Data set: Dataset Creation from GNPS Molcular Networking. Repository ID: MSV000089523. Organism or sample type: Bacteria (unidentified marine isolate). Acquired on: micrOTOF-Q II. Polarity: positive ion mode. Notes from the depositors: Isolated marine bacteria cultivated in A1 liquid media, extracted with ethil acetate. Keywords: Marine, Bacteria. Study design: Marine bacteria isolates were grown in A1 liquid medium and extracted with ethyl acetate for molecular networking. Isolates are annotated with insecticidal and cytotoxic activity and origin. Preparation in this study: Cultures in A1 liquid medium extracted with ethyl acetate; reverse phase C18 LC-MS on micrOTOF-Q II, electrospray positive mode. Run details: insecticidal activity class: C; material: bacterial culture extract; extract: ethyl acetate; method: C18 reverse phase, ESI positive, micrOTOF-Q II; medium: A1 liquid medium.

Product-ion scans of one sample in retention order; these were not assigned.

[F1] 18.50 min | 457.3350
strong (>30%): 457.339
medium (5-30%): 105.061 122.055 281.086 295.107 296.162 314.174 422.260 433.095 455.358

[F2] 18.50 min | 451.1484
strong (>30%): 451.151
medium (5-30%): 269.104 294.113 406.227 449.143
weak (<5%): 301.162 320.189 389.055 390.263 449.254

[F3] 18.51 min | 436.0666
strong (>30%): 305.051 333.038 335.038 351.053 361.036 436.066
medium (5-30%): 270.077 277.051 334.045 418.050

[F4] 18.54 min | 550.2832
strong (>30%): 101.059 283.158 301.164
medium (5-30%): 102.053 284.151 302.151 318.173 334.102 401.212 548.265

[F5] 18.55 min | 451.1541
strong (>30%): 268.095 269.107 277.127 302.085 312.068 316.171 369.065 406.214 418.245 449.170

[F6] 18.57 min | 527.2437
strong (>30%): 527.245
medium (5-30%): 97.006 257.045 302.148 323.130 341.174 355.281 409.177 439.386 525.322

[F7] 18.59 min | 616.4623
strong (>30%): 137.105 272.296 349.249 415.226 424.270 448.229 599.442 599.583 600.449 614.349

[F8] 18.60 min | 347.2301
strong (>30%): 105.073 120.068 347.227
medium (5-30%): 103.048 156.088 288.120 316.098 317.123 318.185 345.194

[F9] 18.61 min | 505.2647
strong (>30%): 130.039 279.076 287.129 328.085 340.107 351.222 363.019 381.250 387.223 462.251

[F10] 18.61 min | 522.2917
strong (>30%): 101.056 270.070 287.147 288.080 404.133 520.171
medium (5-30%): 305.168 330.131 374.110 387.199

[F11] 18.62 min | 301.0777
strong (>30%): 301.080
medium (5-30%): 256.096 268.107 299.065
weak (<5%): 131.061 215.093 266.088 267.065 283.173 288.022

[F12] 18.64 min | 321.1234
strong (>30%): 321.124
medium (5-30%): 91.048 107.052 118.064 119.068 306.096
weak (<5%): 117.055 120.050 137.130 303.117

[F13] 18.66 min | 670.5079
strong (>30%): 670.513
medium (5-30%): 154.087 287.099 310.221 394.298 408.192 417.769 561.291 633.265 668.443

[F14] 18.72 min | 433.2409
strong (>30%): 103.056 105.074 107.078 304.120 321.140 326.302 334.136 413.937 415.344 431.226

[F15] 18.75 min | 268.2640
strong (>30%): 103.049 105.071 106.068 107.081 119.088 128.055 268.261
medium (5-30%): 112.090

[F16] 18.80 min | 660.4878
strong (>30%): 643.458 660.486
medium (5-30%): 107.078 108.093 128.071 319.116 320.013 517.387 591.329 644.485

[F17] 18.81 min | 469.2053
strong (>30%): 467.308 469.212
medium (5-30%): 101.049 105.073 309.130 329.144 352.173 364.072 422.060 466.302

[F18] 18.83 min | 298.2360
strong (>30%): 298.235
medium (5-30%): 95.079 102.041 123.128 134.076 135.088 262.210 280.222 281.232 282.296

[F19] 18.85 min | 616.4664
strong (>30%): 117.089 291.215 599.437 600.438 616.462
medium (5-30%): 309.220 349.260 367.266 407.306 601.446

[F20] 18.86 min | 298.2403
strong (>30%): 95.082 298.238
medium (5-30%): 103.065 106.061 108.077 109.105 113.054 117.056 281.166 282.167

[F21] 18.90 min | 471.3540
strong (>30%): 471.352
medium (5-30%): 147.096 469.202
weak (<5%): 107.085 111.049 280.109 338.170 383.158 409.187 414.203

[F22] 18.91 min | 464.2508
strong (>30%): 101.057 103.051 287.152 323.022 325.021 348.232 349.217 462.297
medium (5-30%): 121.099 262.107

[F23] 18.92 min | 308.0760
strong (>30%): 293.051 308.076
medium (5-30%): 127.084 264.044 265.053 292.046 294.056
weak (<5%): 266.061 291.123 295.051

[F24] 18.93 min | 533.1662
strong (>30%): 533.172
medium (5-30%): 120.993 265.089 280.130 316.110 369.225 517.151 531.352
weak (<5%): 266.102 421.110

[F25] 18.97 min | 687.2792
strong (>30%): 307.111 482.193 510.218 687.286
medium (5-30%): 117.061 335.122 336.159 403.122 479.170 685.256

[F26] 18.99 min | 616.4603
strong (>30%): 117.089 291.218 599.437 600.437 616.458
medium (5-30%): 115.074 292.213 349.265 367.269 601.445

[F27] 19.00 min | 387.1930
strong (>30%): 331.129
medium (5-30%): 105.071 107.056 259.190 279.226 281.166 305.253 332.126 368.113 385.304

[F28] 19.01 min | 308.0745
strong (>30%): 293.054 308.074
medium (5-30%): 264.042 265.062 276.034 292.044 294.051
weak (<5%): 116.019 225.136 266.051

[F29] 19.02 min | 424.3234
strong (>30%): 280.145 281.144 308.136
medium (5-30%): 105.076 162.052 167.063 309.142 338.108 407.301 424.330

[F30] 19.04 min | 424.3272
strong (>30%): 280.150 424.321
medium (5-30%): 97.065 117.086 269.181 281.147 291.210 308.146 309.131 310.138

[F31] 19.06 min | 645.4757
strong (>30%): 645.480
medium (5-30%): 335.049 493.276 643.353
weak (<5%): 118.078 126.081 314.110 378.149 385.189 395.138

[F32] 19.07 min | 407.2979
strong (>30%): 91.050 120.079 137.018 268.274 270.165 277.193 279.122 318.011 363.205 389.231

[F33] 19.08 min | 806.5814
strong (>30%): 790.552 806.589
medium (5-30%): 267.140 327.007 364.143 423.281 490.059 597.417 789.562 791.543

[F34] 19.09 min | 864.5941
strong (>30%): 95.083 157.103 304.310 310.102 310.315 400.078 447.190 462.287 551.267 821.605

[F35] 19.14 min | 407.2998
strong (>30%): 111.065 131.048 147.095 309.072 330.828 356.268 371.253 373.260 374.284 392.360

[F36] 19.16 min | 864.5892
strong (>30%): 98.061 391.256 404.334 432.225 451.299 462.232 474.200 503.287 513.300 771.490

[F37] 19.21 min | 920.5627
strong (>30%): 105.067 327.159 374.153 391.066 402.111 424.063 501.243 519.217 588.349 595.385

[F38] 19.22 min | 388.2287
strong (>30%): 105.078 107.071 123.065 149.074 269.240 273.134 276.147 344.089 346.219 386.310

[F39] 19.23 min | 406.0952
strong (>30%): 305.048 406.097
medium (5-30%): 306.051 307.047 333.042 334.051 335.050 356.101 362.043 391.071

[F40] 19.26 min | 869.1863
strong (>30%): 446.088 448.078
medium (5-30%): 389.051 391.071 402.075 406.091 446.240 447.086 448.234 449.095

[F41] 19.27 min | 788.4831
strong (>30%): 105.067 389.054 391.067 408.087 446.084 771.473 772.440
medium (5-30%): 262.158 307.382 605.443

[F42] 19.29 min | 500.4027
strong (>30%): 500.404
medium (5-30%): 498.398
weak (<5%): 108.084 118.085 283.278 313.276 373.354 482.403 483.383 498.196

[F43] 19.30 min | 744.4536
strong (>30%): 105.071 728.416 744.456
medium (5-30%): 316.122 336.035 393.149 408.093 446.088 727.395 742.536

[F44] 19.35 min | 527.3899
strong (>30%): 105.070 109.095 131.096 294.115 298.205 303.106 412.189 418.319 445.293 509.389

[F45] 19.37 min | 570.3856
strong (>30%): 105.073 122.053 145.874 274.143 343.118 455.132 536.397 567.445 568.381 570.391

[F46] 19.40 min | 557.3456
strong (>30%): 105.070 119.083 141.115 456.236 457.237 555.319
medium (5-30%): 147.092 257.091 343.149 376.053

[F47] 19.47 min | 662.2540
strong (>30%): 130.041
medium (5-30%): 107.080 119.078 131.047 326.181 437.176
weak (<5%): 325.073 417.213 452.298 629.359

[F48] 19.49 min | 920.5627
strong (>30%): 105.068 133.157 343.099 390.066 409.210 433.256 508.318 515.220 612.525 910.272

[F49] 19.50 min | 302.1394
strong (>30%): 302.139
medium (5-30%): 286.110 287.113
weak (<5%): 88.051 259.071 270.077 271.084 272.101 289.115 300.317

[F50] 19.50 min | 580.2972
strong (>30%): 106.069 144.038 292.111 305.153 310.105 329.161 391.185 425.264 551.330 578.398

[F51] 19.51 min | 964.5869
strong (>30%): 105.074 106.086 121.060 131.083 398.244 406.170 454.302 553.302 613.250 948.543

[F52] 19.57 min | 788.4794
strong (>30%): 105.068 772.455 788.484
medium (5-30%): 121.071 269.143 311.183 360.125 771.456 773.448
weak (<5%): 106.068

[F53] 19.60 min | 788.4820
strong (>30%): 788.482
medium (5-30%): 105.072 121.065 133.087 269.142 315.191 354.223 771.455 772.461 778.494

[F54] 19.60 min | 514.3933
strong (>30%): 95.082 296.107 362.107 365.319 417.161 477.287 511.251 512.146 512.415 514.400

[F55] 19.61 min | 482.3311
strong (>30%): 105.032 109.089 111.038 316.090 352.095 422.796 441.243 447.284
medium (5-30%): 106.079 312.205

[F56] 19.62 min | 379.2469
strong (>30%): 95.080 96.038 260.135 293.163 297.208 324.861 343.222 345.204 347.151 379.252

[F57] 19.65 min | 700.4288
strong (>30%): 683.391 684.402 700.425
medium (5-30%): 91.054 103.057 105.067 121.067 353.215 445.252 579.336

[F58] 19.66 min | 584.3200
strong (>30%): 311.264 512.272 530.287 531.287 584.316
medium (5-30%): 101.057 294.056 312.266 512.554 532.296

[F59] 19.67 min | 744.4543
strong (>30%): 727.436 744.449
medium (5-30%): 105.064 121.059 385.150 389.187 439.212 728.433 741.523 742.405

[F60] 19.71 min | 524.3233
strong (>30%): 105.066 403.231 507.290
medium (5-30%): 103.054 269.154 294.127 359.206 463.259 522.314 524.318

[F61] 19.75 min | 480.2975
strong (>30%): 93.060 105.070 359.206 463.262
medium (5-30%): 117.075 269.111 271.157 360.197 400.075 425.232

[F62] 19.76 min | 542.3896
strong (>30%): 101.059 292.052 310.086
medium (5-30%): 285.048 333.152 412.224 426.111 524.271 539.404 540.351

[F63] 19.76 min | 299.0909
strong (>30%): 299.092
medium (5-30%): 95.046 108.019 109.066 120.076 121.076 154.010 266.069 283.107 284.069

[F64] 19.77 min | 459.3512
strong (>30%): 457.339 459.354
medium (5-30%): 147.091
weak (<5%): 103.050 115.063 149.120 232.116 278.984 351.167 443.293

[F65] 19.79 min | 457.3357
strong (>30%): 457.342
medium (5-30%): 147.090 455.256
weak (<5%): 105.069 109.105 132.069 281.178 285.254 305.045 438.124

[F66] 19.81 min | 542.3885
strong (>30%): 101.060 102.058 105.034 110.105 117.091 130.047 133.084 292.048 415.251 540.307

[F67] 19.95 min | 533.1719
strong (>30%): 533.170
medium (5-30%): 265.098 289.100 303.100 383.324 401.345 463.280 481.297 487.168
weak (<5%): 270.086

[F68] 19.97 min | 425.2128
strong (>30%): 266.132 280.146 308.140
medium (5-30%): 185.068 267.153 281.143 294.137 371.251 409.276 423.287

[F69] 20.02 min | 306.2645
strong (>30%): 105.062 113.062 145.116 147.084 272.163 288.173 289.236
medium (5-30%): 117.074 119.085 277.103

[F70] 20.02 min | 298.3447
strong (>30%): 298.346
medium (5-30%): 107.081 147.115
weak (<5%): 92.065 95.082 105.090 111.075 119.101 249.093 271.325

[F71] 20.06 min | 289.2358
strong (>30%): 95.078 105.077 109.106 130.031 134.093 142.068 259.093 263.172 274.180
medium (5-30%): 159.202

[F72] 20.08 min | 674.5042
strong (>30%): 657.480 674.502
medium (5-30%): 291.208 316.120 337.227 349.252 367.302 451.250 638.335 658.498

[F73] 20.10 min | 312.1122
strong (>30%): 140.047 312.111
medium (5-30%): 167.065
weak (<5%): 115.054 141.048 168.070 185.074 258.243 264.227 282.160

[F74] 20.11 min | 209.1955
strong (>30%): 115.051
medium (5-30%): 96.084 104.057 113.037 124.109 125.015 140.068 167.062
weak (<5%): 103.056 116.100

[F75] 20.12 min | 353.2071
strong (>30%): 105.070 117.056 159.087 265.133 279.089 293.080 303.117 319.227 351.199 353.205

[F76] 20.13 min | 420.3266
strong (>30%): 93.072 97.064 135.109 302.109 303.100 317.128 338.038 387.240 402.228 418.196

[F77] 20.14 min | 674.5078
strong (>30%): 657.483 674.502
medium (5-30%): 117.093 312.113 337.228 349.250 350.267 353.225 407.291 658.479

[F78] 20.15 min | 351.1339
strong (>30%): 108.074 120.049 259.116 261.100 290.049 300.168 315.178 319.093 319.219 348.353

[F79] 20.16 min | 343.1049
strong (>30%): 115.093 118.061 242.094 280.096 284.102 296.289 326.186 330.241 341.158 341.348

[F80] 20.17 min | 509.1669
strong (>30%): 373.115 507.352
medium (5-30%): 119.043 287.204 291.115 311.170 365.182 374.122 376.180 459.053

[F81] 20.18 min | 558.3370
strong (>30%): 312.114 367.186
medium (5-30%): 311.109 368.188 389.301 423.066 523.362 541.287 556.311 556.389

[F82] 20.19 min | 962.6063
strong (>30%): 962.604
medium (5-30%): 293.160 337.148 378.169 401.309 467.156 495.185 512.118 529.158 648.391

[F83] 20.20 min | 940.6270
strong (>30%): 317.232 375.239 384.254 415.097 419.151 513.231 523.314 544.262 561.838 790.118

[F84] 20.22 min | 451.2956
strong (>30%): 421.088 451.300
medium (5-30%): 303.091 330.099 350.282 363.104 374.233 375.087 390.285 449.355

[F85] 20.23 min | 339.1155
strong (>30%): 107.061 339.116
medium (5-30%): 108.062 321.192 337.235
weak (<5%): 97.058 101.059 105.082 116.054 296.313

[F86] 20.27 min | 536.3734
strong (>30%): 383.331 401.336 463.284 464.295 481.295
medium (5-30%): 402.340 459.349 465.297 482.309 536.366

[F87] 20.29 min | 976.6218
strong (>30%): 976.622
weak (<5%): 368.168 433.145 441.196 491.534 565.916 656.429 787.764 949.632 950.607

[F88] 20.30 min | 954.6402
strong (>30%): 126.090 284.191 312.199 329.219 366.273 374.230 397.277 431.261 469.306 581.412

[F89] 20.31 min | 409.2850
strong (>30%): 409.285
medium (5-30%): 357.272
weak (<5%): 129.061 133.100 335.920 339.256 342.361 358.289 407.163 407.287

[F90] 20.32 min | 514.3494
strong (>30%): 117.096 503.325 511.402 512.394
medium (5-30%): 156.068 278.111 295.219 379.184 452.203 495.280

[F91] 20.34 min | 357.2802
strong (>30%): 357.283
medium (5-30%): 95.082 105.070 303.221 339.271
weak (<5%): 93.063 261.170 301.232 321.250 323.260

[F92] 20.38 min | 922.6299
strong (>30%): 264.058 303.108 319.301 361.135 384.949 386.240 409.282 485.184 517.585 533.226

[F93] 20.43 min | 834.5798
strong (>30%): 260.154 356.390 409.250 443.292 450.263 473.251 487.290 489.303 517.264 813.823

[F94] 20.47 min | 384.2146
strong (>30%): 340.230 382.238
medium (5-30%): 109.099 130.067 182.153 265.099 270.198 337.228 364.223 376.251

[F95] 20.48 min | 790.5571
strong (>30%): 337.246 355.247 367.228 413.325 429.203 437.171 492.149 651.298 677.379 790.548

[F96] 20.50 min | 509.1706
strong (>30%): 373.110
medium (5-30%): 374.128 507.354 509.170
weak (<5%): 107.124 123.054 287.195 365.115 415.131 448.044

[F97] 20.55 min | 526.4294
strong (>30%): 526.428
medium (5-30%): 413.346
weak (<5%): 112.087 301.170 312.264 378.314 414.361 490.190 494.242 524.365

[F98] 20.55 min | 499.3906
strong (>30%): 499.391
medium (5-30%): 147.090
weak (<5%): 106.059 121.085 130.039 285.239 300.088 313.189 330.094 483.304

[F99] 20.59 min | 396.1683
strong (>30%): 394.306 396.169
medium (5-30%): 272.121 273.127 337.245
weak (<5%): 294.104 336.281 354.071 379.292 380.285

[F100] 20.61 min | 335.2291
strong (>30%): 120.086 293.234
medium (5-30%): 110.099 112.055 122.058 248.068 263.168 264.168 299.150 301.218
